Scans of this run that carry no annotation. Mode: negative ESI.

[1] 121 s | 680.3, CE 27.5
mz,I(rel)
485.1,100
383.1,22
221.1,17
663.5,11
662.1,11
194.2,11
341.0,10
407.4,10
486.2,10
635.2,6
323.0,6
477.3,5
425.1,4
661.0,4
636.5,4
619.9,4
384.2,3
484.2,3

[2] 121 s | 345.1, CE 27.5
mz,I(rel)
265.1,100
263.1,18
266.1,14

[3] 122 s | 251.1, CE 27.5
mz,I(rel)
221.0,100
222.0,7
233.0,2

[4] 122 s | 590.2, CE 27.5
mz,I(rel)
572.3,100
331.1,7
258.0,2
461.2,2

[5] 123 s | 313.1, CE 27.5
mz,I(rel)
233.1,100
234.1,13
268.1,12
232.2,6
270.1,3
269.1,3
231.2,2

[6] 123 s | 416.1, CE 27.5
mz,I(rel)
292.1,100
336.1,57
399.1,37
398.0,19
223.1,15
372.0,12
354.1,12
381.2,7
206.1,5
355.2,4
311.2,2
337.2,2

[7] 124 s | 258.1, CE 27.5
mz,I(rel)
178.0,100
179.1,12
80.9,7

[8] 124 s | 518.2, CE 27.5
mz,I(rel)
194.1,100

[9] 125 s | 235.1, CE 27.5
mz,I(rel)
160.0,100
191.0,54
73.9,8
161.1,6
192.2,4

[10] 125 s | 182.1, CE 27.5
mz,I(rel)
138.0,100
139.0,6
181.9,2

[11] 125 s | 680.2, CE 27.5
mz,I(rel)
485.2,100
407.2,44
383.2,16
194.1,14
221.1,13
338.3,13
486.3,11
408.1,6
662.2,5
409.2,4
636.2,3
425.2,3
323.1,3
581.5,3
384.1,3
635.4,3
426.1,3
194.9,3

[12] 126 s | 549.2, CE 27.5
mz,I(rel)
358.1,100
354.1,87
387.1,83
352.0,46
189.9,33
196.0,28
192.0,25
343.3,23
490.1,15
310.1,14
326.2,13
353.2,12
388.2,10
530.9,8
284.1,7
359.1,7
327.1,7
328.1,6

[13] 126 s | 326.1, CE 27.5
mz,I(rel)
236.0,100
278.0,48
164.0,17
266.1,5
308.0,4
160.9,3
206.0,2

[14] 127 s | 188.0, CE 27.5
mz,I(rel)
144.0,100

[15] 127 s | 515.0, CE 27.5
mz,I(rel)
188.0,100
326.0,72
236.0,13
164.0,6
278.2,4
144.0,2

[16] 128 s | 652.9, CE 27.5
mz,I(rel)
326.0,100
236.0,22
278.0,9
260.1,2

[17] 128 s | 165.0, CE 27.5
mz,I(rel)
146.9,100
165.0,16
148.1,5
149.0,4

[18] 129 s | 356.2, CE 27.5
mz,I(rel)
194.1,100

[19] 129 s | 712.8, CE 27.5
mz,I(rel)
356.1,100

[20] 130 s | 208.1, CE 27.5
mz,I(rel)
164.1,100
120.0,19
121.1,8
146.0,7
190.0,7
145.0,5
119.0,4
163.3,4
189.1,3

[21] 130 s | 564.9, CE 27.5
mz,I(rel)
356.1,100
194.1,5
354.2,2

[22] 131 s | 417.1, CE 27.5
mz,I(rel)
208.1,100
207.1,6

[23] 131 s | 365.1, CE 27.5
mz,I(rel)
275.0,100
317.0,29
203.1,19
305.1,10
347.0,5
287.1,3
245.2,2

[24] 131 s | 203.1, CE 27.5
mz,I(rel)
159.1,100
186.0,37
115.9,31
158.0,22
142.0,13
160.1,5
173.1,2

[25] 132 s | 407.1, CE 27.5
mz,I(rel)
203.1,100

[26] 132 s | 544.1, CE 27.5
mz,I(rel)
203.1,100

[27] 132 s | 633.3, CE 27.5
mz,I(rel)
429.1,100
430.2,31

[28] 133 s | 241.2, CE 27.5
mz,I(rel)
197.0,100
198.2,9

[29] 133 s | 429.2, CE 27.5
mz,I(rel)
225.0,100
203.1,21
298.1,19
226.2,11
400.2,7
299.1,6
339.3,3
167.0,2
204.2,2
401.1,2
411.2,2

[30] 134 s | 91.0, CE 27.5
mz,I(rel)
91.1,100
70.9,11
59.0,7
89.0,4

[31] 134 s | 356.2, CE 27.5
mz,I(rel)
194.1,100

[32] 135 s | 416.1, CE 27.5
mz,I(rel)
399.1,100
373.3,7
398.0,4
400.2,3
223.1,2

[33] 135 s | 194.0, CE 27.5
mz,I(rel)
123.0,100
193.9,55
135.0,24
122.0,9
124.0,5
136.1,2
149.0,2

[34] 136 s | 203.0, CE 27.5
mz,I(rel)
159.0,100
115.9,32
160.1,13
186.1,11
158.1,6
142.1,6
116.9,4
141.4,2
175.0,2

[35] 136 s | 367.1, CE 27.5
mz,I(rel)
287.1,100
288.2,15
285.1,3
286.2,3

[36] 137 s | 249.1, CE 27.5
mz,I(rel)
131.0,100
174.1,9
113.0,4
74.0,3
205.1,3

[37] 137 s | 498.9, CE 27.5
mz,I(rel)
249.2,100

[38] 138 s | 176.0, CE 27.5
mz,I(rel)
175.9,100
148.0,7
133.0,1
149.0,1

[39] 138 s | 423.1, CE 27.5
mz,I(rel)
217.1,100
379.0,35
218.1,9
261.1,6
380.1,4
249.0,2

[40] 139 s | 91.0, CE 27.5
mz,I(rel)
91.0,100
71.0,8
58.9,6
88.9,5

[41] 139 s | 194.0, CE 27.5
mz,I(rel)
194.0,100
123.0,75
135.1,16
122.1,4
152.0,2

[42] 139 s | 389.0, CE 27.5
mz,I(rel)
194.0,100

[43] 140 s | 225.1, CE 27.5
mz,I(rel)
82.9,100
207.0,54
143.0,22
80.9,13
125.0,11
209.1,8
181.1,6
208.1,3
129.9,3
144.2,3
83.9,2
195.0,2

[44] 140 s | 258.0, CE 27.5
mz,I(rel)
199.0,100
178.1,5

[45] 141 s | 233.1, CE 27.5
mz,I(rel)
162.0,100
163.0,10
216.0,4
174.1,4
203.9,3

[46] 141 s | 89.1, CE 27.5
mz,I(rel)
88.9,100
87.9,6

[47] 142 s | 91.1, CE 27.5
mz,I(rel)
90.9,100
71.0,8
59.0,6
88.9,3

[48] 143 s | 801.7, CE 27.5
mz,I(rel)
792.6,100
784.2,57
783.3,32
541.3,9
793.5,8
443.2,4
624.5,4
770.3,4
710.8,4
542.3,3
702.0,3
663.3,2
523.1,2
444.1,2

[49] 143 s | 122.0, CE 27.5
mz,I(rel)
121.9,100
78.0,10
77.0,1

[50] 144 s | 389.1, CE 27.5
mz,I(rel)
309.1,100
307.1,79
233.1,22
263.1,21
277.1,16
310.2,15
308.2,14
289.1,12
265.1,9
245.1,7
264.1,5
374.2,5
234.2,5
195.1,4
248.1,4
371.2,3
345.0,3
201.1,3

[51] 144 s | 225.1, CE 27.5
mz,I(rel)
82.9,100
207.1,64
81.0,17
143.1,16
125.0,10
209.1,5
192.2,5
181.1,4
84.1,3
208.2,3
130.0,2

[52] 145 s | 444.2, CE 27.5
mz,I(rel)
400.2,100
427.0,55
383.1,25
192.0,24
207.0,10
283.2,8
190.1,3
401.3,3
428.1,3
235.8,2

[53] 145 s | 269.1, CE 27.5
mz,I(rel)
251.1,100
131.0,37
225.1,32
194.0,11
255.1,8
207.1,7
181.0,5
241.1,4
113.0,3
150.1,2

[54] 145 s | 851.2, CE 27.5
mz,I(rel)
820.1,100
833.1,66
842.0,49
829.3,33
741.1,33
821.1,30
834.0,23
499.1,21
811.2,15
750.1,8
830.0,7
827.1,6
812.0,5
272.1,5
718.9,5
742.0,5
579.2,4
426.3,4

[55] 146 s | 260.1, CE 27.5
mz,I(rel)
130.9,100
132.1,4

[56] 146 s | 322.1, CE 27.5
mz,I(rel)
159.9,100
161.0,10

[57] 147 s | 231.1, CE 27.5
mz,I(rel)
156.0,100
73.9,80
187.1,7
188.1,6
157.0,3
213.0,2

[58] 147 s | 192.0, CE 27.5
mz,I(rel)
150.1,100
192.0,72
174.0,29
121.0,10
133.0,10
149.2,9
151.1,6
165.1,6

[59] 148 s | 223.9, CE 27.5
mz,I(rel)
192.0,100

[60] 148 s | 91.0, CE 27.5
mz,I(rel)
91.0,100
71.0,8
59.0,7
88.9,4

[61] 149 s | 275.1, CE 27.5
mz,I(rel)
127.1,100
231.0,20
230.1,15
147.1,11
109.0,7
128.1,5
214.2,2
257.0,2
258.2,2

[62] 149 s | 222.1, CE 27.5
mz,I(rel)
160.0,100
146.9,59
204.1,41
86.1,19
178.0,13
207.0,12
73.9,11
205.1,9
136.9,9
177.0,9
161.1,8
203.4,8
190.1,6
179.1,4
193.2,3
194.0,3
212.9,3
192.2,3

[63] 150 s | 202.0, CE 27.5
mz,I(rel)
158.0,100
130.0,25
114.0,7
140.1,6
184.1,3
202.1,2

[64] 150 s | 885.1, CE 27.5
mz,I(rel)
773.6,100
764.7,24
774.6,16
765.5,8
865.7,6
866.5,5
755.8,3

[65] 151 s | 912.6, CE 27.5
mz,I(rel)
801.7,100
802.5,16
792.6,12
793.5,6

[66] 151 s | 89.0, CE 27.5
mz,I(rel)
88.9,100
88.3,7

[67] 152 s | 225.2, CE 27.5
mz,I(rel)
83.0,100
207.1,55
143.0,21
80.9,20
194.1,11
206.5,10
180.1,9
125.0,8
192.1,6
178.0,6
84.1,5
208.1,4
209.0,4
222.0,3
179.1,2
194.9,2

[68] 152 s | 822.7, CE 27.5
mz,I(rel)
804.6,100
792.2,80
791.5,70
813.7,58
800.6,42
805.5,25
795.7,17
782.9,15
798.8,13
801.4,9
748.0,7
769.4,6
446.4,4
763.4,4
761.9,3
717.1,3
796.4,3
544.3,3

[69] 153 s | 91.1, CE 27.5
mz,I(rel)
91.0,100
70.9,8
59.0,5
89.0,3

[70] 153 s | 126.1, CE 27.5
mz,I(rel)
126.0,100
125.0,15

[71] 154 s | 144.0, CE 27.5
mz,I(rel)
144.0,100
124.9,1

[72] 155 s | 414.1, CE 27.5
mz,I(rel)
397.1,100
341.1,55
396.2,28
353.2,22
190.0,17
398.2,11
251.1,8
352.2,6
342.2,5
294.2,4
354.0,4
370.1,4
355.1,4
293.3,4
395.4,4
334.1,4
379.1,3
192.0,3

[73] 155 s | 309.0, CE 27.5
mz,I(rel)
265.0,100
266.2,3

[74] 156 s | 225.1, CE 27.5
mz,I(rel)
82.9,100
207.2,57
143.1,23
81.0,14
209.1,12
125.0,8
192.1,5
208.4,4
84.1,3
126.0,2
181.1,2
210.0,2

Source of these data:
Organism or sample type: Rattus norvegicus
Instrument: Thermo Q Exactive Orbitrap
Preparation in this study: Brain hemisphere flash frozen in liquid nitrogen; reversed phase ACE Excel 2 C18-PFP column (100 x 2.1 mm, 2 um); Thermo Q Exactive Orbitrap, positive and negative modes.
This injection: material: brain tissue; method: negative mode, reversed phase C18-PFP; chromatography: Reversed phase; ACE Excel 2 C18-PFP (100 x 2.1mm, 2um)
Title: Cocaine administration and withdrawal
Repository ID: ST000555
